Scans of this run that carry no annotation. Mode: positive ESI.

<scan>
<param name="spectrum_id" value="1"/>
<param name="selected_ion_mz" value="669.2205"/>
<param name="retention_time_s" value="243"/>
<peak_mz>669.222 609.187 582.246 544.927 396.844 195.030 59.063</peak_mz>
<I>999 17 65 32 13 38 266</I>
</scan>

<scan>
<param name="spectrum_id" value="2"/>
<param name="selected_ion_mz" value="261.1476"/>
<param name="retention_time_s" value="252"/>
<peak_mz>220.009 208.166 180.974 178.054 160.031 160.000 159.965 159.034 158.991 141.003 140.958 140.002 128.959 99.980 98.977</peak_mz>
<I>53 205 192 47 135 90 90 179 494 42 42 253 162 226 999</I>
</scan>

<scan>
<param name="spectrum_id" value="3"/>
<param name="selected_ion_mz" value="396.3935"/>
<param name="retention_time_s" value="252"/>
<peak_mz>396.393 379.247 379.208 261.151 249.073 195.038 149.023 113.136 101.061 59.087 59.063</peak_mz>
<I>411 57 399 105 116 41 687 74 136 51 999</I>
</scan>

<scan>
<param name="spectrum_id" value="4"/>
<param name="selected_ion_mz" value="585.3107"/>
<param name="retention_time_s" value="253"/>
<peak_mz>299.139 195.036 116.967</peak_mz>
<I>84 999 119</I>
</scan>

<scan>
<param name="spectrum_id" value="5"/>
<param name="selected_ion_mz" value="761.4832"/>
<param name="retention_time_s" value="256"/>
<peak_mz>761.482 744.449 701.402 701.229 699.335 688.389 632.347 219.174 184.073</peak_mz>
<I>999 144 65 42 38 71 38 933 77</I>
</scan>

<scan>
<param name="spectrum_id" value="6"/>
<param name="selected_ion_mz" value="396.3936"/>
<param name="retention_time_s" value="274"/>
<peak_mz>396.394 379.210 149.023 59.063</peak_mz>
<I>341 93 179 999</I>
</scan>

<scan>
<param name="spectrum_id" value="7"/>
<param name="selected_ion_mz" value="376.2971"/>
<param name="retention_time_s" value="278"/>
<peak_mz>376.296 374.275 359.343 359.326 359.308 359.262 341.305 341.219 315.999 274.975 274.939 274.928 256.982 256.961 195.035 182.195 149.097 147.113 135.025 98.984 71.089</peak_mz>
<I>999 112 27 41 162 41 125 53 13 80 24 12 23 177 30 153 9 26 59 22 24</I>
</scan>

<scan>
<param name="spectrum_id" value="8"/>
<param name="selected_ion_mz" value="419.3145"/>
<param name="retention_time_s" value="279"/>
<peak_mz>419.312 402.214 384.319 360.323 358.985 358.933 338.965 293.174 275.164 273.215 167.039 149.023 127.149 121.027 85.102 71.087 57.074 57.070</peak_mz>
<I>999 72 47 423 68 103 50 232 297 60 47 735 219 30 192 290 90 32</I>
</scan>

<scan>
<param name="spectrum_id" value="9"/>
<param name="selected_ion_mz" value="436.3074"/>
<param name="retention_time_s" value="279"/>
<peak_mz>436.309 419.349 419.314 419.163 401.294 394.304 391.293 391.274 376.290 376.047 374.277 301.249 293.168 279.155 275.173 275.161 261.144 230.004 149.023 127.150 98.978 71.089 57.071</peak_mz>
<I>999 26 347 293 26 141 25 34 530 25 33 30 37 90 35 115 28 26 251 75 23 42 22</I>
</scan>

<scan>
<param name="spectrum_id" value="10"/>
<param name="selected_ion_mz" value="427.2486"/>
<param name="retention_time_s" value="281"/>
<peak_mz>427.250 410.394 410.283 410.242 400.256 324.338 261.082 247.064 234.180 233.070 233.000 218.951 210.989 194.996 180.983 179.001 164.984 81.070</peak_mz>
<I>999 42 21 64 28 19 24 175 16 21 16 16 32 109 61 164 132 11</I>
</scan>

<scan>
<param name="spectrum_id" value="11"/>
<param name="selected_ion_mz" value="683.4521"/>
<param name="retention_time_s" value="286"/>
<peak_mz>683.461 663.266 662.789 654.279 643.287 624.445 623.317 622.313 621.303 567.259 566.258 511.205 510.187 509.182 494.395 59.064</peak_mz>
<I>273 89 286 147 68 48 999 657 95 196 112 117 147 56 57 44</I>
</scan>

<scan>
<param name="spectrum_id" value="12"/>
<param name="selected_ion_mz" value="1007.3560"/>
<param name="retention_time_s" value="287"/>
<peak_mz>1007.355 951.316 951.282 947.215 903.214 895.279 895.235 667.376 622.325 622.304 621.316 565.262 479.079</peak_mz>
<I>999 210 131 52 77 51 789 88 64 106 509 61 65</I>
</scan>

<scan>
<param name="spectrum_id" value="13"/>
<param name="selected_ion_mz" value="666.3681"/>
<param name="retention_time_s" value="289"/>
<peak_mz>666.367 621.309 565.246 509.184</peak_mz>
<I>949 999 82 112</I>
</scan>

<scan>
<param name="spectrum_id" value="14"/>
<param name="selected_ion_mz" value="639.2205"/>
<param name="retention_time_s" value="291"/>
<peak_mz>622.313 621.312 566.252 565.250 510.190 509.187 454.128 453.124 336.182 335.178 280.119 279.116 272.210 223.053</peak_mz>
<I>999 123 356 85 323 190 101 72 73 61 44 59 43 55</I>
</scan>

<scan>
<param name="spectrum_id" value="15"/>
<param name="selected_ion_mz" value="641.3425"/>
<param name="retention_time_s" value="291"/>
<peak_mz>641.345 624.320 623.317 568.256 567.252 512.194 511.192</peak_mz>
<I>149 999 56 142 44 138 98</I>
</scan>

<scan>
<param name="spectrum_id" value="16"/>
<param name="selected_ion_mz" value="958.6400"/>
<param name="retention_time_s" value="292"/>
<peak_mz>958.643 621.309 565.247 509.186 338.342</peak_mz>
<I>432 999 105 77 45</I>
</scan>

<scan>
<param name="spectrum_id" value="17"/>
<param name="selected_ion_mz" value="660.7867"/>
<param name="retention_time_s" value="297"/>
<peak_mz>660.785 652.821 652.270 643.503 643.480 643.435 627.177 627.149 621.348 621.301 601.456 600.815 600.433 600.402 565.254 565.232 509.183 379.310 359.060 279.118 271.207 195.032 126.086</peak_mz>
<I>999 55 671 37 91 37 189 27 72 628 53 71 79 53 51 137 97 42 41 48 59 50 32</I>
</scan>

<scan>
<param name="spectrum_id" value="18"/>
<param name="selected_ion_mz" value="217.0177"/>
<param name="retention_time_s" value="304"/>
<peak_mz>217.019 199.098 175.984 173.097 173.083 155.071 133.979 115.967 111.044 101.062 98.980 98.972 83.053 55.057</peak_mz>
<I>999 10 43 66 160 173 33 46 119 21 21 21 29 37</I>
</scan>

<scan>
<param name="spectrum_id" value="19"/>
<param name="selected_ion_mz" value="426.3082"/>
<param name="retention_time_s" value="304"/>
<peak_mz>426.309 409.329 409.289 409.269 409.247 289.217 217.139 172.982 159.103 101.073 101.062</peak_mz>
<I>999 162 540 263 81 136 44 53 76 100 291</I>
</scan>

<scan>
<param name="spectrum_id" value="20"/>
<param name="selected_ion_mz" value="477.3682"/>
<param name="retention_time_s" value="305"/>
<peak_mz>477.369 59.064</peak_mz>
<I>999 312</I>
</scan>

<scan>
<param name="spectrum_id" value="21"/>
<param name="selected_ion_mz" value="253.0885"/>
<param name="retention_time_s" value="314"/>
<peak_mz>253.090 195.036 134.977 116.968 88.938 59.063</peak_mz>
<I>116 999 60 666 47 467</I>
</scan>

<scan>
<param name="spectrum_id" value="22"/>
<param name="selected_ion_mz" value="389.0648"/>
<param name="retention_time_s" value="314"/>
<peak_mz>389.068 371.054 195.037 116.969</peak_mz>
<I>78 186 999 302</I>
</scan>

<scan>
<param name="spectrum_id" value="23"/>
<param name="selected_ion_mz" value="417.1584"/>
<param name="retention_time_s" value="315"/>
<peak_mz>417.161 399.239 387.277 386.775 366.257 361.097 357.765 357.251 348.245 335.174 305.024 279.121 271.198 264.264 236.236 228.999 180.965 162.945 147.116</peak_mz>
<I>999 51 51 29 35 98 56 489 185 40 26 31 24 24 51 39 25 40 42</I>
</scan>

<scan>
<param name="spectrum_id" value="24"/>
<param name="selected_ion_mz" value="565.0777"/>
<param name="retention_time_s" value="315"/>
<peak_mz>565.077 371.053 329.005 268.953 195.037</peak_mz>
<I>90 999 170 53 332</I>
</scan>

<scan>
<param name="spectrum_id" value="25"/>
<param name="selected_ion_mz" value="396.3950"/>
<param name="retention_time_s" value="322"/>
<peak_mz>396.400 379.242 379.213 249.073 149.023 101.059 73.078 71.089 59.064 57.076</peak_mz>
<I>320 239 585 129 825 264 47 69 999 72</I>
</scan>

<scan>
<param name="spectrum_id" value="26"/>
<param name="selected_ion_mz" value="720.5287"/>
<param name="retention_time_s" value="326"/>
<peak_mz>720.535 690.994 621.343 518.486 500.483 184.071</peak_mz>
<I>999 64 996 94 60 115</I>
</scan>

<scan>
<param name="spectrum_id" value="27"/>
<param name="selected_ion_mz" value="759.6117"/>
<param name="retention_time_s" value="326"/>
<peak_mz>701.556 185.077 184.073</peak_mz>
<I>999 43 544</I>
</scan>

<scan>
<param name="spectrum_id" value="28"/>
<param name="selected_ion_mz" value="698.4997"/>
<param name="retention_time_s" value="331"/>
<peak_mz>698.498 653.440 533.389 533.364 519.366 515.374 413.331 385.300 267.266 119.085</peak_mz>
<I>999 339 20 15 43 49 48 26 17 120</I>
</scan>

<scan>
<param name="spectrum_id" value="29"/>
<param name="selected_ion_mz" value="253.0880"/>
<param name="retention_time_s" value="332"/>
<peak_mz>253.092 195.037 134.978 116.968 59.063</peak_mz>
<I>92 999 47 640 465</I>
</scan>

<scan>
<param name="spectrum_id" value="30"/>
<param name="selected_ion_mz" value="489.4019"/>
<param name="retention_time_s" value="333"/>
<peak_mz>327.247 237.084 195.037 59.066</peak_mz>
<I>96 612 999 852</I>
</scan>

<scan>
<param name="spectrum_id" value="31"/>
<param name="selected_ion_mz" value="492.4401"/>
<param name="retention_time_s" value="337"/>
<peak_mz>492.436 475.297 457.332 447.347 447.334 429.372 419.234 363.171 307.107 251.045</peak_mz>
<I>340 999 120 177 59 317 547 776 294 258</I>
</scan>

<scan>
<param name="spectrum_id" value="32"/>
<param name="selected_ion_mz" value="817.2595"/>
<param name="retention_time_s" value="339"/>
<peak_mz>817.261 800.514 758.575 688.399 429.361 424.207 219.173 179.103 163.115 104.107 59.062</peak_mz>
<I>999 300 22 83 49 191 249 101 30 16 133</I>
</scan>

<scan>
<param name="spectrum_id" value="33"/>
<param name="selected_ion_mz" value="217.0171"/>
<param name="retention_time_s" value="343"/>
<peak_mz>217.018 199.095 175.989 173.083 158.013 155.069 111.046 98.973 83.049</peak_mz>
<I>999 47 26 168 21 115 73 30 35</I>
</scan>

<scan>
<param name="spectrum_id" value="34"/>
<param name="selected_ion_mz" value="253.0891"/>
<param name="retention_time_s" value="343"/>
<peak_mz>253.088 195.035 134.981 116.968 59.063</peak_mz>
<I>144 999 67 639 416</I>
</scan>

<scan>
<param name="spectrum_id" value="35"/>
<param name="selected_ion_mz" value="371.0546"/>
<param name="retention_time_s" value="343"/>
<peak_mz>329.007 268.259 195.034 129.052 116.969 111.042 59.064</peak_mz>
<I>238 66 999 275 191 64 281</I>
</scan>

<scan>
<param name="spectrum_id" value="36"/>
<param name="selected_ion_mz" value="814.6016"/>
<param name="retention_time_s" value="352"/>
<peak_mz>814.601 756.552 184.073</peak_mz>
<I>139 999 127</I>
</scan>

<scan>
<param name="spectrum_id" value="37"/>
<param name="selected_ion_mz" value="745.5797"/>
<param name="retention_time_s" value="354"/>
<peak_mz>745.571 184.074</peak_mz>
<I>999 446</I>
</scan>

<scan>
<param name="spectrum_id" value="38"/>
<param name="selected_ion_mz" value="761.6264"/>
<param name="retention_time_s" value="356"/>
<peak_mz>761.625 703.575 184.074</peak_mz>
<I>135 999 264</I>
</scan>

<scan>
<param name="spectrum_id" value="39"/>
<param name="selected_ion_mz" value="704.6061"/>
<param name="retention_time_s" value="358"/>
<peak_mz>686.563 185.076 184.073</peak_mz>
<I>46 236 999</I>
</scan>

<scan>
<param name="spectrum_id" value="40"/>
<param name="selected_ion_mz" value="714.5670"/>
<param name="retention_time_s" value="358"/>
<peak_mz>714.561 704.569 703.568 666.486 573.503 573.482 542.483 520.504 185.076 184.075</peak_mz>
<I>257 67 999 454 165 194 328 104 72 571</I>
</scan>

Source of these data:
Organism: Homo sapiens
Study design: Serum from breast cancer patients was profiled by untargeted metabolomics and lipidomics before and after 3 months of aromatase inhibitor therapy. Half of the patients stopped treatment within 6 months because of arthralgia; the other half stayed on therapy for at least 24 months without significant arthralgia. The aim is to find the effects of therapy and profile changes linked to symptoms.
Run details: material: serum; treatment: before aromatase inhibitor therapy; method: positive mode; time: baseline; clinical group: no significant arthralgia, stayed on therapy
Study: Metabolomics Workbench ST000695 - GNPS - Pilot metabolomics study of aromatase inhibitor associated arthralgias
